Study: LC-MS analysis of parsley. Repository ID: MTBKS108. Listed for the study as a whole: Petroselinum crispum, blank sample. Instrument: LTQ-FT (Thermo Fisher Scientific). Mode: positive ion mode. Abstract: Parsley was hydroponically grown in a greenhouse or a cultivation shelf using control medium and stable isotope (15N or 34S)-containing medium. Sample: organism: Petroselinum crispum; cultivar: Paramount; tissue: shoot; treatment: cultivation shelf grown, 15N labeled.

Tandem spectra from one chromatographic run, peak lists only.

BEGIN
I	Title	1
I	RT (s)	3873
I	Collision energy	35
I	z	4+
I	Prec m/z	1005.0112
Product m/z,height %
781.0712,17
866.7356,22
867.4497,27
917.1489,57
917.9620,15
922.3700,18
922.9946,23
1017.8064,15
1090.9771,49
1091.8278,100
1140.7056,10
1141.5271,36
1142.3032,21
1198.4535,13
1227.4146,45
1228.1196,24
1249.6196,19
1383.4923,24
END

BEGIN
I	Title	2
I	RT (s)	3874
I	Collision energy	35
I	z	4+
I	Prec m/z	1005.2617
Product m/z,height %
780.5095,13
781.3311,28
867.2393,58
917.2982,96
918.1720,28
923.0009,49
1017.6216,18
1091.4624,100
1092.1630,89
1092.9541,20
1141.4287,78
1142.2703,61
1198.4921,53
1199.3147,21
1227.3779,54
1228.2347,82
1249.6470,27
1383.9344,33
END

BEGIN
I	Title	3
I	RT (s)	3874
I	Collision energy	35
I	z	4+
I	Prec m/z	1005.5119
Product m/z,height %
781.2562,11
810.8604,10
867.3273,30
868.3540,9
917.5551,46
918.7095,16
923.1906,38
1018.3608,9
1090.4399,11
1091.8380,100
1092.8817,12
1141.2329,29
1142.2109,62
1198.8088,20
1227.5822,36
1228.2612,31
1383.7804,12
1384.4945,14
END

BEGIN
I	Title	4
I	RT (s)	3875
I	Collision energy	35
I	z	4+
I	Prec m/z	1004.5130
Product m/z,height %
674.9127,16
780.8439,38
824.9164,11
866.9355,17
916.8228,72
917.5791,19
990.8073,9
1090.8989,100
1091.8137,13
1140.5239,18
1141.3599,61
1184.2710,12
1226.8492,52
1227.7450,27
1249.5974,9
1272.4639,9
1383.9274,18
1478.9921,14
END

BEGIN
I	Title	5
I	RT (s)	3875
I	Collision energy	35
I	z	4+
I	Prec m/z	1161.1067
Product m/z,height %
780.2710,15
886.7593,20
887.6481,29
936.7112,10
937.4750,11
972.7941,31
973.5167,34
974.1356,13
1348.7188,22
1349.6295,100
1350.4503,36
1385.0026,22
1385.7385,25
1386.4319,14
1435.3302,32
1436.2726,18
1485.6948,17
1542.0985,11
END

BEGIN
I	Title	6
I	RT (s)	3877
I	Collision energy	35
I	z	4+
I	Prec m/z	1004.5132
Product m/z,height %
780.7153,64
851.8740,21
866.1625,27
867.2886,31
917.1420,31
922.2433,28
986.6023,33
1016.8436,31
1017.6843,19
1091.0394,100
1091.8167,44
1141.1200,48
1141.7722,27
1198.2324,46
1226.0980,12
1227.0792,60
1248.6516,18
1382.9072,26
END

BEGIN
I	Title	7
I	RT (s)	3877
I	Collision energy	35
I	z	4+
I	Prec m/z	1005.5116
Product m/z,height %
781.3477,36
810.5402,31
867.5590,76
917.2493,51
917.9912,66
922.6088,26
923.3600,58
1091.0363,19
1091.6398,55
1092.2957,98
1141.4790,58
1142.1428,100
1198.8530,30
1199.8727,20
1227.5469,67
1228.2632,76
1249.5944,17
1383.9728,51
END

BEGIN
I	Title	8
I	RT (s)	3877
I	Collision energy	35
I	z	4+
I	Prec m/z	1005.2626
Product m/z,height %
780.8376,9
781.6744,25
810.1897,17
867.2141,32
917.2041,40
917.9460,23
922.9341,19
1017.9585,17
1091.0748,22
1091.6913,100
1092.4795,33
1141.5839,59
1142.4033,12
1198.7917,13
1227.0190,11
1227.6747,49
1228.4091,12
1384.3616,11
END

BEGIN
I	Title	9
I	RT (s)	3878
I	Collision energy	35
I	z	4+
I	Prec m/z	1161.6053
Product m/z,height %
779.3409,13
836.9620,25
887.2262,23
936.5126,11
937.2411,38
971.9670,28
972.9167,37
973.6082,37
1348.5099,46
1349.2090,100
1349.8427,29
1385.5956,27
1434.5499,18
1435.3749,32
1484.6975,21
1485.5966,17
1542.8756,12
1626.5210,10
END

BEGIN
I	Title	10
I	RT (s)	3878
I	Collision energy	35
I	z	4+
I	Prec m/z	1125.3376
Product m/z,height %
600.2577,7
647.8824,7
657.1551,26
705.2349,5
713.6238,28
714.3414,35
1023.7141,27
1024.6211,18
1379.0487,12
1380.0524,10
1426.8887,7
1427.8406,9
1503.5739,10
1534.3579,6
1535.1779,100
1536.0511,96
1591.8029,8
1592.4532,6
END

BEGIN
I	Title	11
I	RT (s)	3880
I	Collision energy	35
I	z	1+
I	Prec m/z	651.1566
Product m/z,height %
271.0945,100
272.0787,33
403.2526,3
433.1210,3
434.0891,2
475.0004,2
476.1996,2
519.1334,58
520.1953,32
565.0930,7
566.1624,4
607.2647,2
633.1910,2
634.5058,3
END

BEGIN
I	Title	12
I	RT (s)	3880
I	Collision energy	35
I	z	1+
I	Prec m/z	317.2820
Product m/z,height %
245.2196,3
251.2603,3
281.2617,62
299.2740,100
END

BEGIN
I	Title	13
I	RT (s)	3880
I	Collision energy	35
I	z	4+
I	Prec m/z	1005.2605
Product m/z,height %
781.6532,31
810.3838,19
867.2494,25
917.4480,96
922.6429,43
923.4261,19
1017.4767,20
1091.5054,100
1092.2937,91
1140.9803,30
1141.6364,73
1198.4270,21
1199.2805,19
1227.0574,25
1227.8130,71
1249.6534,22
1383.7328,26
1384.5288,20
END

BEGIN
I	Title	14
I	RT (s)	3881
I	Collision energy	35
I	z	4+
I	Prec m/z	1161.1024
Product m/z,height %
780.6085,14
836.7610,25
886.6260,49
936.7657,37
937.5981,33
972.9026,58
973.7720,20
1348.7863,79
1349.5316,100
1350.4281,20
1384.6973,49
1385.7386,47
1434.5541,14
1435.1742,40
1436.0143,20
1484.3392,27
1485.3054,29
1542.0862,14
END

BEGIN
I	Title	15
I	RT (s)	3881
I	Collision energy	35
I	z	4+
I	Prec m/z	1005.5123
Product m/z,height %
731.7056,13
781.7854,29
810.2539,20
867.3213,29
868.0107,26
917.3505,57
918.1259,34
922.9368,57
1091.5002,100
1092.3831,92
1141.8153,91
1142.7148,42
1198.6875,23
1199.4822,18
1227.5522,34
1228.1848,36
1384.1473,15
1384.8749,12
END

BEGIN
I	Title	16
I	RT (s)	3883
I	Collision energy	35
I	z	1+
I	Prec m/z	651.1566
Product m/z,height %
271.0766,100
272.1473,37
403.1339,2
433.1197,3
434.1593,2
475.1240,3
519.1381,58
520.1500,38
565.2360,4
566.1868,4
633.4348,3
END

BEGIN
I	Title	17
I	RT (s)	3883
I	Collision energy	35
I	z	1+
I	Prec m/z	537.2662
Product m/z,height %
355.2662,10
373.3271,100
391.4302,3
519.3120,4
END

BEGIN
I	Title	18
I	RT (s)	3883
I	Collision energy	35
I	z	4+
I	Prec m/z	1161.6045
Product m/z,height %
779.6665,12
780.4932,12
837.0293,20
886.9308,21
936.6562,35
937.6201,14
972.1852,20
972.8956,39
973.5973,29
1348.6045,53
1349.6017,100
1350.8779,13
1384.5272,11
1385.3627,39
1434.7477,23
1435.6473,22
1484.9672,15
1485.7075,13
END

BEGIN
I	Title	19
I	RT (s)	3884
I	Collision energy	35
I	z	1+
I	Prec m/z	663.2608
Product m/z,height %
287.0977,2
305.2434,4
357.1769,5
509.3007,2
587.4195,9
603.4683,3
607.4626,3
631.1844,100
645.3788,9
END

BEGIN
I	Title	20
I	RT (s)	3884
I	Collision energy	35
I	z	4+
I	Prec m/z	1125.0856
Product m/z,height %
648.4828,5
657.0676,13
705.7432,7
713.3622,18
714.3403,52
819.3418,4
869.2682,4
870.2974,5
1023.4927,26
1024.6650,7
1061.6570,4
1379.3475,13
1427.1176,5
1428.0117,4
1534.9532,100
1535.8947,62
1536.8202,5
1592.3236,5
END

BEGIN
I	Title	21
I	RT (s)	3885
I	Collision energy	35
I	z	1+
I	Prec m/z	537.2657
Product m/z,height %
327.3366,2
355.1957,8
373.2615,100
391.2439,4
519.2662,4
END

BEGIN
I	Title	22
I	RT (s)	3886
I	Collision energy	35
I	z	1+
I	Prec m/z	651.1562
Product m/z,height %
271.0768,100
272.1269,40
403.2943,3
433.2634,4
434.1783,3
475.1888,3
519.1539,55
520.2187,39
565.3065,5
566.2880,3
633.4451,4
END

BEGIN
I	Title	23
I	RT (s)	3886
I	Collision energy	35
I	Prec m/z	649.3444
Product m/z,height %
271.1887,25
275.1105,7
480.2750,6
495.3067,8
525.1750,5
543.4057,4
566.1508,5
599.5261,8
605.5263,18
613.2490,9
616.6772,32
617.3658,100
624.0236,9
625.1003,6
630.9518,26
631.5821,30
632.9860,19
640.3283,10
END

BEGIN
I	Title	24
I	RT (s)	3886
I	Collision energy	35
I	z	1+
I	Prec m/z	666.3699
Product m/z,height %
247.0546,19
297.0259,21
307.3374,21
325.2319,35
391.1447,13
469.2814,95
486.8416,69
511.4690,22
553.4958,26
555.5960,22
618.4370,13
620.5313,12
631.2175,76
632.3311,17
634.3154,100
639.1391,24
644.8930,19
648.5081,95
END

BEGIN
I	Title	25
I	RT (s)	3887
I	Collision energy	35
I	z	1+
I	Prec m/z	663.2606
Product m/z,height %
305.0578,3
497.1658,4
587.2620,10
607.4078,3
630.5731,11
631.2447,100
645.3053,8
END

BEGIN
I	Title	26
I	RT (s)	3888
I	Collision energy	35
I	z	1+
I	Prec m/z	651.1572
Product m/z,height %
271.0928,100
403.2486,3
433.1691,4
475.1711,4
519.1199,62
565.1934,7
633.3020,4
END

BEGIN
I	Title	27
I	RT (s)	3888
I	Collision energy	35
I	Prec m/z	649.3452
Product m/z,height %
270.9968,8
467.4023,3
471.1426,3
483.1691,11
495.5951,4
513.0978,3
525.3320,5
527.2857,3
585.2053,3
603.7624,3
605.2709,4
613.4426,4
616.6318,15
617.3985,100
624.2034,7
631.2870,27
633.4161,7
640.3942,3
END

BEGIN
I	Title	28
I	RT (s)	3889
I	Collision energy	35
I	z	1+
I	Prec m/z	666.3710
Product m/z,height %
215.2333,14
233.2451,20
325.2341,48
469.2721,100
484.4152,10
486.7773,27
542.3338,9
611.8428,8
622.1877,8
631.2661,41
632.7198,13
633.6140,31
634.3710,27
645.0541,11
647.6027,46
648.4246,60
649.5452,13
656.7408,18
END

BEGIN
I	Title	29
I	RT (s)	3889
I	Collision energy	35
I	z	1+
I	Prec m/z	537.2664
Product m/z,height %
355.3715,10
373.3326,100
391.3306,4
519.1896,4
END

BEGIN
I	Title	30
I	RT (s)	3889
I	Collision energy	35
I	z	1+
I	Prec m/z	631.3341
Product m/z,height %
215.2646,32
287.1317,22
295.2611,14
305.1019,16
307.3026,63
323.2592,36
341.2886,28
349.3364,28
359.4254,20
377.2370,13
391.3032,27
415.3326,82
433.4304,65
451.2646,100
469.3439,30
587.4203,13
599.3363,13
613.0320,33
END

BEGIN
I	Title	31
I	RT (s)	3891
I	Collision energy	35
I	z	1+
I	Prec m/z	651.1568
Product m/z,height %
271.0725,100
403.2703,3
433.2002,5
475.2012,4
519.1397,70
565.1667,7
618.3814,2
END

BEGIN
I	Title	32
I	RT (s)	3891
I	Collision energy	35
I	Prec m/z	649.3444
Product m/z,height %
229.0598,2
271.2072,16
350.9075,3
368.8638,3
475.0735,3
476.9921,2
483.3949,5
487.5030,4
493.4417,4
494.1434,3
495.4030,9
555.7047,2
587.2162,4
603.3183,3
605.5378,7
613.3824,2
617.1834,100
631.3318,34
END

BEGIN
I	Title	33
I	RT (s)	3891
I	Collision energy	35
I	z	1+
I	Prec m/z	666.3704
Product m/z,height %
215.2021,6
233.1934,12
249.1481,6
277.3323,8
307.3459,14
325.3375,55
451.3564,6
469.3033,100
486.7387,18
631.2015,50
632.6585,6
633.3972,23
634.2220,36
636.3898,10
645.6719,8
647.7758,27
648.7923,45
649.5020,7
END

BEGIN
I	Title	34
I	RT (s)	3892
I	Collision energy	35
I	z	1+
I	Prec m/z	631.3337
Product m/z,height %
215.1978,23
233.1236,18
275.2536,15
281.1896,12
299.3287,13
305.2361,14
307.3576,47
323.2946,30
341.3345,32
349.3789,16
359.3350,21
391.4262,13
415.3303,68
433.4315,51
451.3510,100
469.2511,28
599.2328,14
613.3212,36
END

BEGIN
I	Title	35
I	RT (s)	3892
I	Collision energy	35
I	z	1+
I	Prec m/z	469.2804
Product m/z,height %
145.1200,8
173.0869,9
183.0919,7
213.1022,11
215.2557,47
233.2275,22
269.2450,6
275.2856,9
287.1955,6
307.2988,100
313.2433,7
323.2946,21
335.1632,9
341.4069,13
359.3976,7
415.3743,29
433.4077,17
451.3613,59
END

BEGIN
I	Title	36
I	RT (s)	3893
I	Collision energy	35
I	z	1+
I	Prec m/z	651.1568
Product m/z,height %
271.0803,100
403.2532,3
433.2474,4
475.2102,2
519.1490,68
565.1122,6
618.3245,2
END

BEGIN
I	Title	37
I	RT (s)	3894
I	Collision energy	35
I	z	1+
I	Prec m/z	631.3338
Product m/z,height %
215.1594,11
233.1571,9
239.2126,11
305.2162,13
307.3484,42
323.2961,18
335.2922,9
341.3552,23
349.3704,21
359.2874,23
391.4094,17
397.3785,8
415.3091,71
433.2703,53
451.3972,100
469.4080,27
599.3334,14
613.2269,31
END

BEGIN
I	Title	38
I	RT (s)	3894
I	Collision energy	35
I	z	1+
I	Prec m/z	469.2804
Product m/z,height %
156.9210,7
159.0629,22
169.0707,7
173.1022,7
201.0526,7
215.1473,35
225.2675,8
233.2416,26
275.2294,12
287.2651,8
289.2410,6
307.2520,100
323.2036,18
341.2990,15
349.0717,11
415.3753,41
433.2875,24
451.3862,46
END

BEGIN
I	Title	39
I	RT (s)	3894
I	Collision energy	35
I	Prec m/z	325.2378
Product m/z,height %
121.0347,2
135.0449,4
149.0979,4
205.2282,3
212.0744,3
215.2208,26
233.1227,56
235.2571,3
251.2587,4
268.1218,100
269.1990,30
289.2302,4
307.3074,41
END

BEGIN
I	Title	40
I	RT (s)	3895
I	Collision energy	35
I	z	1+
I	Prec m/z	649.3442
Product m/z,height %
269.1239,6
271.1127,14
281.2672,6
329.2521,9
360.6927,7
495.3010,13
496.3395,13
526.3068,8
568.5193,6
575.4154,14
579.1438,7
606.3082,9
614.6008,13
617.6542,30
618.4080,100
629.9020,8
632.4170,32
634.5461,6
END

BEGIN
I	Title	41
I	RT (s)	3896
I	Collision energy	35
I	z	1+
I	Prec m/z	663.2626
Product m/z,height %
305.1708,3
587.2927,9
603.4509,3
631.1208,100
645.1193,4
END

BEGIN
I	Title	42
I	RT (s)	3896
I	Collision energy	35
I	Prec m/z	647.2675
Product m/z,height %
493.3407,3
615.1739,100
END

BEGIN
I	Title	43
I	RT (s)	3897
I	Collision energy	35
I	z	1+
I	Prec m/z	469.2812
Product m/z,height %
159.1022,17
173.0806,11
201.2293,9
215.2190,38
231.2148,13
233.2452,17
275.2773,11
289.2787,9
305.2068,9
307.3699,100
317.1866,7
323.2890,18
341.3915,12
359.2711,10
403.3394,9
415.3732,24
433.4012,32
451.3059,42
END

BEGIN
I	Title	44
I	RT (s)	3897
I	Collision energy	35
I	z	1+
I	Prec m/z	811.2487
Product m/z,height %
271.0706,71
313.1766,2
433.0557,9
475.2308,3
501.3151,3
519.2452,100
563.2535,9
725.1535,4
793.1868,2
END

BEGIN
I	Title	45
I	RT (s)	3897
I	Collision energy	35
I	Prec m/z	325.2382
Product m/z,height %
135.0905,3
149.0742,3
205.2260,2
212.1254,3
215.1337,23
233.2263,50
235.1923,3
251.2548,4
268.1361,100
269.2550,34
289.3343,2
307.2463,35
END

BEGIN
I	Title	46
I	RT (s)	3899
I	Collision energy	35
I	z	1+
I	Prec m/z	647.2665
Product m/z,height %
493.3010,4
614.5543,23
615.3033,100
END

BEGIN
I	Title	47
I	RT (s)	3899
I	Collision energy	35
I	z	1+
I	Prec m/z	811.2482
Product m/z,height %
271.0851,82
433.2238,7
475.2250,3
501.2758,2
519.1420,100
563.3146,7
725.0610,4
END

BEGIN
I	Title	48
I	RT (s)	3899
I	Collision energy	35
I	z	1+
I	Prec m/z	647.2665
Product m/z,height %
327.1471,2
481.2025,2
493.2229,4
494.3381,2
615.2792,100
616.3046,63
END

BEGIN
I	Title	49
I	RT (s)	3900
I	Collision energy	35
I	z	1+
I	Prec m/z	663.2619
Product m/z,height %
305.2052,3
497.1842,4
509.1984,2
587.3615,7
588.3315,9
603.3726,3
604.3754,3
631.2250,100
632.2534,75
645.2364,4
646.3753,3
END

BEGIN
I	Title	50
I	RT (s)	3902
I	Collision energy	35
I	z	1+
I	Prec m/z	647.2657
Product m/z,height %
327.2727,2
493.3159,3
614.5485,20
615.3029,100
END

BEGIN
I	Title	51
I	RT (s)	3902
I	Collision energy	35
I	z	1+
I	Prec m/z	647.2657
Product m/z,height %
493.3027,3
615.2598,100
616.2928,18
END

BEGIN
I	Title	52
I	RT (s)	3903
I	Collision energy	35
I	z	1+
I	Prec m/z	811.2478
Product m/z,height %
271.1502,74
433.1387,8
475.1364,4
519.1525,100
563.2945,10
725.0230,5
792.5457,2
END

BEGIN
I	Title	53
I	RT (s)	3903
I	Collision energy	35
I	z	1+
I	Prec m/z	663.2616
Product m/z,height %
305.1744,3
497.1846,4
587.3807,8
588.4876,6
603.4012,2
631.2449,100
632.2548,50
645.3250,4
END

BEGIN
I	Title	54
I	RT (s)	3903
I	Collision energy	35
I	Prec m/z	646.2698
Product m/z,height %
326.2267,2
358.1838,2
613.3660,12
614.3217,100
END

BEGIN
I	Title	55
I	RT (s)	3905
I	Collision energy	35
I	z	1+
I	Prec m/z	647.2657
Product m/z,height %
481.2720,2
493.3055,4
615.2820,100
616.3245,16
END

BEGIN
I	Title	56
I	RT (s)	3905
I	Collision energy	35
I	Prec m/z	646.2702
Product m/z,height %
358.1144,2
492.2838,2
613.2556,9
614.2892,100
END

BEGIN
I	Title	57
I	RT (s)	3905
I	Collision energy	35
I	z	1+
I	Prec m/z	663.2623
Product m/z,height %
305.2036,4
497.2347,4
587.4064,9
588.3906,8
603.3075,3
604.4671,2
631.2228,100
632.2463,68
645.3903,3
646.2753,3
END

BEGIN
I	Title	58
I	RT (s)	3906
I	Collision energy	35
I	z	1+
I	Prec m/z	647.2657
Product m/z,height %
494.2230,3
616.2642,100
617.2916,49
END

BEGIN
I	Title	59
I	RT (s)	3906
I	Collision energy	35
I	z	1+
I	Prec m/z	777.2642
Product m/z,height %
271.1660,100
433.0528,7
475.1524,5
501.2256,2
519.1902,74
529.3314,7
691.2055,9
END

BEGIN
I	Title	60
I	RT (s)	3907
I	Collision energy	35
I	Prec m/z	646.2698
Product m/z,height %
326.1451,2
357.9890,2
492.2462,3
613.4159,16
614.2918,100
END

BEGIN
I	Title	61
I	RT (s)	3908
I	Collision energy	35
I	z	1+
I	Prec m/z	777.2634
Product m/z,height %
271.1597,100
313.2249,2
433.1609,5
475.1442,4
501.1782,2
519.1530,74
529.3365,4
651.3809,2
691.2263,7
END

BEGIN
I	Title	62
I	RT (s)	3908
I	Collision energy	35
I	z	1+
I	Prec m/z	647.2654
Product m/z,height %
328.2927,2
494.2883,4
495.3267,3
616.2965,100
617.2892,89
END

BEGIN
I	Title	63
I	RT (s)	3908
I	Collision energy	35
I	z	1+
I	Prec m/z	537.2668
Product m/z,height %
355.3394,8
356.2948,5
373.3032,100
374.3409,62
391.2802,4
519.3595,4
END

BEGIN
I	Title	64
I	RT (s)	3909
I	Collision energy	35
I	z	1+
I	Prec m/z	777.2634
Product m/z,height %
271.0732,100
272.1618,13
433.1036,6
475.1405,4
501.2321,2
519.1757,79
520.1564,17
529.2829,4
691.2756,8
692.3130,3
759.3266,3
END

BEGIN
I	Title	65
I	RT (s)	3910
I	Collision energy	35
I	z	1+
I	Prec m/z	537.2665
Product m/z,height %
267.2387,2
355.3081,11
373.2939,100
391.3884,4
519.1472,3
END

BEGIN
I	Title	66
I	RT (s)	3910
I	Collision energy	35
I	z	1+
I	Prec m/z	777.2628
Product m/z,height %
271.0971,100
313.1761,3
433.0972,7
475.1060,3
501.1121,2
519.1643,77
529.3199,7
691.1689,8
759.2856,3
END

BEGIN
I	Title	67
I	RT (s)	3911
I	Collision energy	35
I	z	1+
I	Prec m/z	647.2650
Product m/z,height %
482.2595,3
494.2490,4
615.7571,17
616.3581,100
617.3635,73
END

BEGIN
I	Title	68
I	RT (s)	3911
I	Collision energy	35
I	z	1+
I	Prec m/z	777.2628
Product m/z,height %
271.0703,100
272.0800,16
313.1578,3
433.0958,6
475.1749,4
501.2333,2
519.1508,79
520.1309,18
529.2327,5
691.2117,8
759.3782,3
END

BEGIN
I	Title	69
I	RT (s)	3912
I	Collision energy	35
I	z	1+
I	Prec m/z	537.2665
Product m/z,height %
355.2308,9
372.3937,8
373.2859,100
391.3606,4
519.3438,3
END

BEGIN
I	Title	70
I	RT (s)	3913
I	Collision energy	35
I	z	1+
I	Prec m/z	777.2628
Product m/z,height %
271.0533,100
272.0422,15
433.1245,6
475.2823,5
501.2684,2
519.1586,81
520.1584,18
529.3420,5
691.2355,9
759.2735,3
END

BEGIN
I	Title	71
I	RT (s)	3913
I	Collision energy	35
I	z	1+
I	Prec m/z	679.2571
Product m/z,height %
271.1160,11
301.0961,7
327.1434,9
358.0562,5
359.1229,16
361.2350,7
375.0347,10
467.4724,9
495.3592,18
525.1058,13
601.3782,6
629.3723,15
633.7812,6
645.1587,22
646.2676,35
647.2078,75
661.2148,100
662.1729,17
END

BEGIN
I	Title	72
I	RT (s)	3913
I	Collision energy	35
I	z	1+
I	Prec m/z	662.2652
Product m/z,height %
304.2122,3
305.2296,3
496.1791,4
586.4652,10
630.1896,100
644.3279,5
END

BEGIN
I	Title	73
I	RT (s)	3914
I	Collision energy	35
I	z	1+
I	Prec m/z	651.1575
Product m/z,height %
271.0571,100
272.1155,33
433.1871,4
434.2356,2
475.2527,3
519.1494,68
520.2228,34
565.1518,7
566.1892,2
619.3609,8
633.4809,3
634.2078,3
END

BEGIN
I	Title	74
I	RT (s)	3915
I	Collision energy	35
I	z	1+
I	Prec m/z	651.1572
Product m/z,height %
271.0821,100
433.2057,5
475.2125,4
519.1503,67
565.1279,6
617.6973,3
618.3946,16
619.3648,3
END
